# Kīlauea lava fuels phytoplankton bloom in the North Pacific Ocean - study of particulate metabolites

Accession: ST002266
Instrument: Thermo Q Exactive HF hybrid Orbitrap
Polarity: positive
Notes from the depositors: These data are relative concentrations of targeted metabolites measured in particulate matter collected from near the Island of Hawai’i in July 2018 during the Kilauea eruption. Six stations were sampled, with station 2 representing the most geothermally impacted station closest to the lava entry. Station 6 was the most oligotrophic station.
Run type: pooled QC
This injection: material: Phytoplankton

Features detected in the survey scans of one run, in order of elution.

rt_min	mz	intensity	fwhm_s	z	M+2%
10.16	144.9678	3.2e4	69	-	-
10.17	102.0410	7.3e4	14	-	-
10.17	131.0351	5.3e4	10	-	-
10.17	115.5574	3.2e4	3	-	-
10.17	129.5358	3.2e4	60	-	-
10.18	199.9880	5.9e5	4	1	-
10.18	188.5634	1.8e5	6	-	-
10.18	122.5566	4.9e4	7	-	-
10.19	94.5463	1.2e5	6	-	-
10.19	183.9883	3.7e4	5	-	-
10.19	156.9906	1.8e5	3	-	-
10.20	172.9564	5.0e5	62	-	-
10.20	258.2792	2.5e5	3	1	-
10.20	342.1916	4.3e4	5	-	-
10.22	325.2374	9.4e4	3	1	-
10.22	307.2267	4.2e4	2	-	-
10.22	95.0496	1.4e5	5	-	-
10.22	102.0917	9.0e4	6	-	-
10.22	209.0768	8.7e4	6	-	-
10.22	214.9862	6.4e4	94	-	-
10.23	111.5380	5.2e4	7	-	-
10.23	156.9906	1.7e5	4	-	-
10.23	124.0413	7.6e4	12	-	-
10.23	183.9884	3.1e4	2	-	-
10.24	102.0269	6.6e4	4	-	-
10.24	126.5423	6.1e4	56	-	-
10.24	119.0494	3.1e4	2	-	-
10.25	222.6004	5.8e4	8	-	-
10.26	221.1172	3.5e5	3	1	-
10.26	165.0547	1.0e5	3	-	-
10.26	259.1693	8.5e4	3	-	-
10.26	240.1201	5.9e4	3	-	-
10.26	203.1067	5.0e4	3	-	-
10.26	111.0206	5.2e5	4	-	-
10.26	123.0459	3.1e5	394	-	-
10.26	147.0440	2.1e5	3	1	-
10.26	219.6069	5.7e4	3	-	-
10.26	99.0140	3.4e4	8	-	-
10.27	199.9880	5.8e5	8	-	-
10.27	174.0335	8.6e4	371	-	-
10.27	144.9708	4.4e4	4	-	-
10.27	122.5572	4.2e4	1	-	-
10.27	92.5228	3.3e4	26	-	-
10.28	102.0917	9.4e4	3	-	-
10.28	183.9881	4.2e4	2	-	-
10.28	188.5634	1.7e5	4	-	-
10.28	94.5463	1.1e5	11	-	-
10.28	197.0202	6.6e4	109	-	-
10.29	131.0350	3.8e4	3	-	-
10.29	399.2508	9.0e4	3	-	-
10.29	218.1571	3.5e4	26	-	-
10.30	95.0496	1.4e5	4	-	-
10.30	144.9952	4.1e4	6	-	-
10.30	318.3004	3.2e4	4	-	-
10.32	105.0451	7.7e4	100	-	-
10.32	122.5568	4.2e4	6	-	-
10.32	218.1570	3.1e4	6	-	-
10.32	305.2687	4.5e4	4	-	-
10.33	322.2952	5.2e4	3	-	-
10.33	307.2268	3.1e4	3	-	-
10.33	122.5367	5.1e4	4	-	-
10.33	327.2505	4.6e4	3	-	-
10.33	110.0128	3.3e4	11	-	-
10.34	261.2425	4.1e4	4	-	-
10.34	209.0767	9.1e4	7	-	-
10.35	163.0754	7.3e4	4	-	-
10.36	258.2429	5.7e4	5	-	-
10.36	343.1541	3.5e4	3	-	-
10.37	199.9880	5.4e5	10	-	-
10.37	183.9884	3.8e4	6	-	-
10.37	101.7687	3.2e4	11	-	-
10.37	111.0206	5.2e5	10	-	-
10.37	156.9907	1.9e5	8	-	-
10.38	95.0496	1.2e5	2	-	-
10.38	209.0767	7.9e4	7	-	-
10.38	169.0088	4.6e4	5	-	-
10.38	102.3007	3.3e4	5	-	-
10.38	131.0350	4.9e4	5	-	-
10.39	293.1747	1.3e5	3	1	-
10.39	200.9909	3.6e4	7	-	-
10.40	94.5462	1.2e5	4	-	-
10.41	271.2268	1.2e5	5	1	-
10.41	111.0235	3.4e4	3	-	-
10.42	268.8813	5.5e4	228	-	-
10.42	169.0087	5.4e4	3	-	-
10.42	131.0350	4.7e4	4	-	-
10.42	220.0788	3.2e4	41	-	-
10.43	95.0496	1.2e5	2	-	-
10.43	222.5999	5.9e4	7	-	-
10.44	156.9906	1.6e5	5	-	-
10.44	200.9909	3.3e4	3	-	-
10.44	188.5634	1.6e5	4	-	-
10.44	122.5385	6.3e4	2	-	-
10.45	95.0496	1.0e5	1	-	-
10.45	103.9559	2.2e5	37	-	-
10.45	300.2898	3.6e4	3	-	-
10.46	124.0413	6.1e4	11	-	-
10.46	219.1744	5.8e4	3	-	-
10.46	131.0350	4.0e4	2	-	-
10.46	94.5463	1.1e5	4	-	-
10.46	250.1883	4.2e4	4	-	-
10.47	102.0412	7.7e4	10	-	-
10.48	122.5565	4.8e4	10	-	-
10.48	334.8717	4.4e4	97	-	-
10.48	144.9940	4.4e4	10	-	-
10.48	249.1850	2.8e5	3	-	-
10.48	102.0276	9.6e4	8	-	-
10.48	139.0071	4.2e4	6	-	-
10.49	111.5222	5.4e4	9	-	-
10.49	102.0917	8.7e4	11	-	-
10.49	131.0350	3.8e4	2	-	-
10.50	112.0375	3.3e4	61	-	-
10.50	188.5635	2.5e5	7	-	-
10.50	335.8598	3.1e4	127	-	-
10.51	235.1694	6.8e5	3	1	-
10.51	111.0206	4.9e5	9	-	-
10.51	242.2843	1.5e5	4	1	-
10.51	321.2425	8.1e4	3	-	-
10.51	228.2324	7.5e4	6	-	-
10.51	380.0952	5.3e4	15	-	-
10.51	95.0496	1.8e5	5	-	-
10.51	167.5484	9.5e4	15	-	-
10.51	187.1264	6.1e4	16	-	-
10.51	174.1278	4.8e4	16	-	-
10.52	274.0897	3.8e4	14	-	-
10.52	264.9644	3.5e4	44	-	-
10.52	200.9910	3.3e4	6	-	-
10.52	130.5334	3.7e5	288	-	-
10.52	209.0768	1.1e5	8	-	-
10.54	94.5460	1.2e5	7	-	-
10.54	198.1854	5.1e4	8	-	-
10.55	123.0405	4.5e5	188	1	-
10.55	222.5999	6.1e4	8	-	-
10.55	102.0917	1.1e5	6	-	-
10.55	214.0640	3.7e4	16	-	-
10.56	156.9907	1.7e5	3	-	-
10.56	101.7688	4.0e4	9	-	-
10.56	102.3008	3.5e4	6	-	-
10.56	214.9001	3.2e4	6	-	-
10.57	327.0782	4.3e5	3	1	-
10.57	280.9069	3.2e4	49	-	-
10.57	326.1967	8.4e4	4	-	-
10.57	372.1360	3.8e4	3	-	-
10.57	93.0408	3.2e4	20	-	-
10.58	131.0351	3.6e4	8	-	-
10.58	111.0235	3.1e4	2	-	-
10.60	183.9881	3.1e4	2	-	-
10.60	199.9880	5.3e5	10	1	-
10.60	325.8801	1.0e5	248	-	-
10.60	330.3367	4.3e4	9	-	-
10.60	111.0235	3.5e4	4	-	-
10.61	156.9906	1.6e5	3	-	-
10.61	188.5634	2.3e5	3	-	-
10.61	276.9131	1.7e5	397	-	-
10.62	183.9884	3.3e4	2	-	-
10.62	102.0917	8.4e4	4	-	-
10.62	321.2425	6.5e4	3	-	-
10.62	129.0405	5.3e4	173	-	-
10.62	180.5437	3.2e4	13	-	-
10.63	293.9994	4.9e4	13	-	-
10.63	319.9368	4.8e4	134	-	-
10.63	209.0768	8.1e4	14	-	-
10.63	299.3058	5.9e4	4	-	-
10.65	317.9398	6.7e4	279	-	-
10.65	239.2005	4.1e4	4	-	-
10.65	111.0236	3.5e4	2	-	-
10.66	183.9880	3.1e4	2	-	-
10.67	188.5634	2.0e5	5	-	-
10.67	323.8833	1.1e5	214	-	-
10.67	209.5730	3.7e4	18	-	-
10.67	304.6904	3.5e4	36	-	-
10.67	218.1571	3.7e4	15	-	-
10.68	343.1541	2.2e5	7	1	-
10.68	365.1361	2.0e5	6	1	-
10.68	280.1625	6.3e4	7	-	-
10.68	111.5380	4.7e4	7	-	-
10.68	102.3008	3.6e4	5	-	-
10.68	101.7687	3.5e4	2	-	-
10.68	105.0339	8.7e4	6	-	-
10.69	163.0754	5.3e5	6	1	-
10.69	95.0496	1.6e5	6	-	-
10.69	94.5464	9.3e4	6	-	-
10.69	102.0916	9.1e4	1	-	-
10.69	360.1806	1.4e5	5	1	-
10.69	103.0332	1.1e5	2	-	-
10.69	102.0272	8.1e4	7	-	-
10.69	200.9911	3.6e4	3	-	-
10.70	156.9906	1.6e5	4	-	-
10.70	388.2120	8.3e4	7	-	-
10.70	222.6000	6.0e4	11	-	-
10.70	131.0350	4.9e4	5	-	-
10.72	277.1799	8.1e4	5	1	-
10.72	102.0416	7.4e4	7	-	-
10.72	144.9952	5.1e4	5	-	-
10.72	150.0267	3.9e4	8	-	-
10.73	124.0413	5.7e4	32	-	-
10.73	205.0860	4.3e4	7	-	-
10.73	279.1592	3.2e5	7	-	-
10.73	188.5634	1.7e5	2	-	-
10.73	190.0499	7.6e4	9	-	-
